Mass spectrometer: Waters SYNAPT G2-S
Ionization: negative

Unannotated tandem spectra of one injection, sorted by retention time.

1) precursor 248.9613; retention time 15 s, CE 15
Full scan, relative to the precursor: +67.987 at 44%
(66.902 100) (116.929 61) (54.989 52) (172.224 45) (161.089 42)

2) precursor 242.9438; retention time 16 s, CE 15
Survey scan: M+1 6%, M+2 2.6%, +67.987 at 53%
(146.961 100) (74.932 78) (128.948 78) (226.877 78) (150.899 58) (227.868 58) (132.961 56) (86.978 50) (156.889 50) (123.076 47) (164.893 47) (136.936 44) (174.954 44) (102.969 39) (171.994 39) (206.873 39)

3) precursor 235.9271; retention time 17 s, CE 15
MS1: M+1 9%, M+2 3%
(159.896 100) (101.940 90) (145.929 60) (143.899 40) (102.949 33) (57.951 30) (147.899 28) (218.859 28) (145.893 27) (112.984 25) (146.937 25) (149.921 25) (151.924 25) (220.857 25)

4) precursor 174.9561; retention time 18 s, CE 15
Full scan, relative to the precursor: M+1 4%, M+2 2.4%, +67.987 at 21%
(142.187 100) (130.965 65) (145.185 61) (72.961 48)

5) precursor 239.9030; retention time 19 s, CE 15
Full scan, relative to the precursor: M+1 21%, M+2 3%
(160.893 100) (150.915 98) (164.895 98) (132.907 86) (221.860 64) (207.866 55) (225.868 55) (145.892 52) (134.901 50) (174.956 50) (102.970 48) (130.967 43) (220.857 43) (222.861 38) (84.962 36) (131.897 33)

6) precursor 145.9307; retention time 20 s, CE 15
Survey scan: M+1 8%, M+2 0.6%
(101.060 100)

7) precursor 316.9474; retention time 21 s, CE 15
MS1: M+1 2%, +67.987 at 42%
(275.268 100) (209.872 89) (229.089 76) (202.887 72) (227.884 67) (228.902 67) (112.985 63) (87.989 60) (226.879 50) (281.796 50) (228.888 39) (230.889 39) (206.096 37) (180.922 35) (181.916 33) (274.980 33)

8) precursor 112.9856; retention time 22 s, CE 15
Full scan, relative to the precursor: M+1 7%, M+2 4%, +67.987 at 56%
(89.265 100)

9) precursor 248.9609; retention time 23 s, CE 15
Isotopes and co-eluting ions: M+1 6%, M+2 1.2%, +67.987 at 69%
(124.045 100) (119.064 86) (203.932 76) (242.846 76) (200.136 55) (156.868 52)

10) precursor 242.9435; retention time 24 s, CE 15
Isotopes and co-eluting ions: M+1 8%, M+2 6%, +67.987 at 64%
(86.975 100) (208.868 65) (130.970 54) (156.890 45) (207.860 40) (50.017 27) (200.882 24) (224.862 24) (162.054 21) (80.966 20) (227.863 16) (174.957 14) (107.051 12) (135.005 12)

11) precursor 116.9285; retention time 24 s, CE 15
(99.926 100)

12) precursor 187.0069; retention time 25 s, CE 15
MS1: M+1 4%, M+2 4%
(146.899 100)

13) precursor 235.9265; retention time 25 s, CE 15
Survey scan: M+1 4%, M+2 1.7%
(158.061 100) (220.860 100) (145.908 91) (219.861 68) (160.892 58) (146.986 41) (170.960 39) (144.867 36) (163.009 36) (102.948 34) (216.859 34) (160.895 20)

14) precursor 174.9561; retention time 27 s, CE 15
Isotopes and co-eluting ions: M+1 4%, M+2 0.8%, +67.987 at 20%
(130.967 100) (87.976 78) (160.087 75) (108.978 46)

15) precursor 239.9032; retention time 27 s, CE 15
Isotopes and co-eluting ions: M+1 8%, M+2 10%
(148.902 100) (222.860 38) (138.992 35) (151.895 28) (162.895 24) (150.913 22) (224.862 19) (223.867 19) (174.023 15) (78.959 12) (143.889 12) (102.971 11) (132.902 11) (118.967 11) (207.858 11) (86.975 10) (150.917 9)

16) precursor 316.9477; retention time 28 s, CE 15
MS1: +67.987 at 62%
(226.876 100) (227.882 92) (86.977 69) (116.928 65) (112.984 54) (230.870 50) (192.876 40) (136.938 35) (211.884 33) (101.942 31) (280.799 29) (208.865 27)

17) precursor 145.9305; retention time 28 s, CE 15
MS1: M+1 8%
(139.432 100)

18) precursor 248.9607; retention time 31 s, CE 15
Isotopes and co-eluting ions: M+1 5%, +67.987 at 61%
(148.164 100) (123.009 77) (165.999 66) (69.081 60) (184.035 60) (180.925 57) (156.910 55) (151.968 47) (158.896 40) (77.908 36) (208.068 34)

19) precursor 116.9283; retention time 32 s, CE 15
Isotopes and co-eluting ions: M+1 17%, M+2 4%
(99.926 100) (116.928 47) (91.757 32) (100.925 22)

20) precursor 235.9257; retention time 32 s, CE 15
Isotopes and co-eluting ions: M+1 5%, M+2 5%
(221.864 100) (220.858 85) (146.939 83) (172.857 62) (219.857 57) (132.926 40) (101.942 28)

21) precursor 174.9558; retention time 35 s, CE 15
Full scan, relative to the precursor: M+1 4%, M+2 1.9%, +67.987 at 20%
(161.907 100) (159.891 34) (118.966 30)

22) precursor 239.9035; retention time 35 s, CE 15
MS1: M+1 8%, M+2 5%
(130.965 100) (222.861 79) (148.902 69) (202.888 44) (221.861 31) (161.893 24) (136.921 23) (78.956 22) (162.897 21) (150.915 20) (204.861 20) (146.959 19) (145.897 18) (147.890 18) (178.929 18) (192.060 18) (205.854 18) (102.972 17) (160.892 17) (174.957 17) (225.869 17) (149.916 16) (118.962 15) (136.939 15) (159.891 14) (220.858 14) (132.898 13)

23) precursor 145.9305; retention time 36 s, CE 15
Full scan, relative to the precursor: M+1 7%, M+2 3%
(99.925 100)

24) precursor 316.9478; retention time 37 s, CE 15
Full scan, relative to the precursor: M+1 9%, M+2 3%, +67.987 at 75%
(112.986 100) (154.063 85) (111.012 79) (228.895 61) (118.941 43) (113.126 31) (202.120 29) (165.901 26) (158.910 25) (162.983 25) (78.958 25) (209.871 24) (251.098 21) (96.976 20) (174.027 19)

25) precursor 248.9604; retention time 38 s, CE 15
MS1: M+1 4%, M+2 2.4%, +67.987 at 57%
(235.840 100) (191.897 82) (138.072 80) (92.887 74) (240.103 73) (186.821 68) (182.927 62) (70.880 61) (160.849 61) (172.892 58) (194.986 56) (112.983 56) (226.112 55) (151.045 53) (165.966 52) (89.884 50) (100.972 48) (51.038 45) (225.130 42) (88.865 41) (184.789 41) (111.942 39) (60.012 38) (164.914 35) (63.016 32) (68.918 32) (187.958 30) (81.053 30) (76.072 29) (152.993 29) (177.019 29) (183.182 29) (103.007 27) (170.914 26) (131.111 25) (137.086 24)

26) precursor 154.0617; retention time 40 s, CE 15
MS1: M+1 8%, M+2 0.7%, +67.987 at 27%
(93.046 100) (89.025 67) (121.301 46) (111.076 43) (81.158 33)

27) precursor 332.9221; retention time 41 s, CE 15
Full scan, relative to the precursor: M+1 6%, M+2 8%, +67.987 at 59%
(124.007 100) (171.005 28) (78.958 28) (152.995 26) (96.969 24) (187.009 20) (150.978 14) (135.055 12) (137.034 12) (79.957 10) (171.011 10) (226.119 8)

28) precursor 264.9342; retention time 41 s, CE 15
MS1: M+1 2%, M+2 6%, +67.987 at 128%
(128.056 100) (145.058 80) (181.031 73) (74.023 71) (80.062 53) (124.005 38) (142.890 35) (80.965 31) (159.042 27)

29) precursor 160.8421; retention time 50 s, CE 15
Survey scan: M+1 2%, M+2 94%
(54.331 100) (116.079 25)

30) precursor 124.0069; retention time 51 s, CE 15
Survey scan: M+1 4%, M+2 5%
(124.007 100) (109.845 56) (79.957 50) (81.949 32) (88.941 22) (79.955 20) (106.950 19)

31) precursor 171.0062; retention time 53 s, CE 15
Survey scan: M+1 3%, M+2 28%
(93.045 100) (78.961 68)

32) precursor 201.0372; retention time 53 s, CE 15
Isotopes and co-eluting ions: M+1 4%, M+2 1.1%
(123.878 100) (91.031 78) (130.993 52) (158.995 40) (195.047 38) (124.010 34) (124.006 33) (157.971 32) (172.968 28)

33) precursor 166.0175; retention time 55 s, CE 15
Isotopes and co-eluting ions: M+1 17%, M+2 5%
(80.100 100) (150.110 59) (78.960 39) (107.983 37) (166.020 33)

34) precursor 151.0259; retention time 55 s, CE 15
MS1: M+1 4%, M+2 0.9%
(151.022 100) (108.020 73)

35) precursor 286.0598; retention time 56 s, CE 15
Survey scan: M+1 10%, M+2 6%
(124.007 100) (172.977 10) (202.089 10) (166.016 9) (79.960 9) (197.927 9) (228.086 9) (79.956 8) (78.959 8) (103.921 8) (198.958 8) (136.957 8) (138.015 7) (155.992 7) (176.901 7) (141.878 6) (218.867 6) (147.996 6) (168.906 6) (126.003 6) (131.095 6) (195.913 5) (163.081 4) (166.022 3)

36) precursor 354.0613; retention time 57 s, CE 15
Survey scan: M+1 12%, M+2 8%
(124.005 100) (251.908 81) (236.018 78) (354.067 76) (189.032 65) (225.022 63) (154.968 61) (144.052 59) (336.049 59) (119.922 56) (144.889 54) (152.895 54) (61.004 52) (167.954 48) (206.991 48) (248.074 48) (135.031 47) (225.016 45) (218.062 44) (166.016 43) (193.058 43) (115.993 41) (136.987 41) (218.985 39) (179.044 37) (227.884 37) (307.769 37) (102.972 35) (194.934 35) (210.084 35) (309.037 35) (169.859 33) (113.039 31) (151.945 31) (165.897 30) (174.011 30)

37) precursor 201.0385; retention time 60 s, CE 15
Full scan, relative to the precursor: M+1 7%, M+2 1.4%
(113.940 100) (89.024 91) (128.962 70) (135.031 57) (136.950 52) (99.925 43) (54.973 37) (113.012 37) (156.889 35) (156.878 33)

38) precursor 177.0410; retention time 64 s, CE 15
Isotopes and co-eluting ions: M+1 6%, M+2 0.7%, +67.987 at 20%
(81.867 100) (58.703 60) (131.546 41)

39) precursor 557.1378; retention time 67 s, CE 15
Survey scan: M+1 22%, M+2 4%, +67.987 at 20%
(267.074 100) (557.138 47) (135.031 39) (268.076 9) (425.093 7) (108.020 3) (420.155 3) (269.083 1) (483.286 1) (92.024 1) (421.155 1) (287.988 1) (423.083 1) (426.089 1) (379.085 1)

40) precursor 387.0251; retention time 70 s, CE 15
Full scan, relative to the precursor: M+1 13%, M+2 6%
(267.076 100) (130.087 98) (211.004 82) (139.935 78) (304.024 69) (373.084 63) (151.904 61) (251.938 57) (269.076 55) (187.010 51) (208.952 51) (210.926 51) (189.018 49) (229.988 49) (135.031 47) (272.031 47) (112.934 45) (259.856 45) (186.929 43) (226.868 43) (65.008 41) (124.008 41) (136.030 41) (156.891 37) (225.870 37) (117.936 35) (156.943 35) (181.930 35) (200.959 35) (113.999 33) (224.016 33) (143.895 29) (189.899 29) (260.044 29) (303.836 29) (320.047 29)
